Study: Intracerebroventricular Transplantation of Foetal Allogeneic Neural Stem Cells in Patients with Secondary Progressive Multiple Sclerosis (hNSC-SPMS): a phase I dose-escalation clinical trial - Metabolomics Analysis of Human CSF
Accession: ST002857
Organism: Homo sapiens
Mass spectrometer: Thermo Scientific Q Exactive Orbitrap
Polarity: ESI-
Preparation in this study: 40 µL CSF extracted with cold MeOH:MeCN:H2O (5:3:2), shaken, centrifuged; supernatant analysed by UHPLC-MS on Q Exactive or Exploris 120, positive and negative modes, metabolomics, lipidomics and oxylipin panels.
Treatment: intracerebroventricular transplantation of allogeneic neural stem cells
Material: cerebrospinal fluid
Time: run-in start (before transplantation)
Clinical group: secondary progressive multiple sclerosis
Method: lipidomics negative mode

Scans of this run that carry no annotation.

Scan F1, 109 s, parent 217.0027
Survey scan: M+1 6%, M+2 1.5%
mz:56.9776 rel:2
mz:59.0124 rel:100
mz:65.0026 rel:2
mz:122.9705 rel:2
mz:132.9811 rel:4
mz:163.7996 rel:2
mz:174.9916 rel:44
mz:217.0019 rel:16

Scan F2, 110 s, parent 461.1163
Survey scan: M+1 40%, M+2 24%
mz:70.9809 rel:3
mz:89.0414 rel:71
mz:154.9833 rel:4
mz:177.8639 rel:3
mz:264.9824 rel:4
mz:271.0255 rel:3
mz:281.0169 rel:28
mz:282.9958 rel:7
mz:309.8331 rel:3
mz:339.0028 rel:14
mz:355.0341 rel:6
mz:355.3445 rel:5
mz:371.0658 rel:100
mz:445.0880 rel:8

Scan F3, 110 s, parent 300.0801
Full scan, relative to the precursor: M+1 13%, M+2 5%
mz:59.0124 rel:100
mz:60.0158 rel:11
mz:62.0225 rel:4
mz:149.0081 rel:13
mz:150.0094 rel:9
mz:160.1498 rel:6
mz:192.7841 rel:6
mz:240.0601 rel:11
mz:283.9942 rel:38

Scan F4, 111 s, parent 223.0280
mz:74.9893 rel:4
mz:92.9999 rel:3
mz:149.0081 rel:2
mz:206.9967 rel:2
mz:223.0280 rel:100

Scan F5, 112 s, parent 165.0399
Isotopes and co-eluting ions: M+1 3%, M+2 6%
mz:62.9817 rel:1
mz:74.9894 rel:5
mz:91.0208 rel:4
mz:92.9999 rel:8
mz:149.0084 rel:100
mz:150.0087 rel:2
mz:165.0400 rel:15

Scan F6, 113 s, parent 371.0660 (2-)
mz:61.0321 rel:3
mz:63.9688 rel:3
mz:89.0413 rel:21
mz:91.2993 rel:3
mz:119.2646 rel:3
mz:139.1510 rel:4
mz:149.0088 rel:33
mz:160.2416 rel:4
mz:223.0279 rel:100
mz:249.8515 rel:4
mz:339.0035 rel:6

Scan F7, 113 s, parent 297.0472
mz:51.0128 rel:1
mz:66.0413 rel:1
mz:74.9892 rel:2
mz:75.0053 rel:1
mz:92.9997 rel:2
mz:143.9552 rel:1
mz:149.0084 rel:69
mz:223.0280 rel:5
mz:264.9565 rel:1
mz:264.9845 rel:39
mz:266.9654 rel:2
mz:281.0157 rel:20
mz:282.9955 rel:5
mz:297.0471 rel:100

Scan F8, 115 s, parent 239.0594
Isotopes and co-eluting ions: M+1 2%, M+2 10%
mz:74.9892 rel:2
mz:91.0207 rel:11
mz:92.9999 rel:2
mz:149.0085 rel:16
mz:167.0190 rel:3
mz:223.0280 rel:100
mz:239.0595 rel:6

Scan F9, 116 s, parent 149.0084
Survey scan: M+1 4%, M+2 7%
mz:65.0130 rel:7
mz:65.9969 rel:8
mz:74.9893 rel:9
mz:91.0289 rel:8
mz:149.0084 rel:100

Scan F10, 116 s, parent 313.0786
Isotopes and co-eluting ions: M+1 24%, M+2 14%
mz:59.9658 rel:1
mz:74.9893 rel:12
mz:89.0413 rel:2
mz:91.0206 rel:100
mz:92.9999 rel:13
mz:223.0279 rel:18
mz:297.0472 rel:4

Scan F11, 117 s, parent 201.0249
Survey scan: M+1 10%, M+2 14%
mz:59.0124 rel:100
mz:157.0347 rel:5
mz:159.0140 rel:6
mz:201.0248 rel:13

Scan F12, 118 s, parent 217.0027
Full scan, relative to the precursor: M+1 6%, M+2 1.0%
mz:59.0124 rel:100
mz:79.9997 rel:2
mz:132.9808 rel:4
mz:174.9917 rel:40
mz:217.0030 rel:18
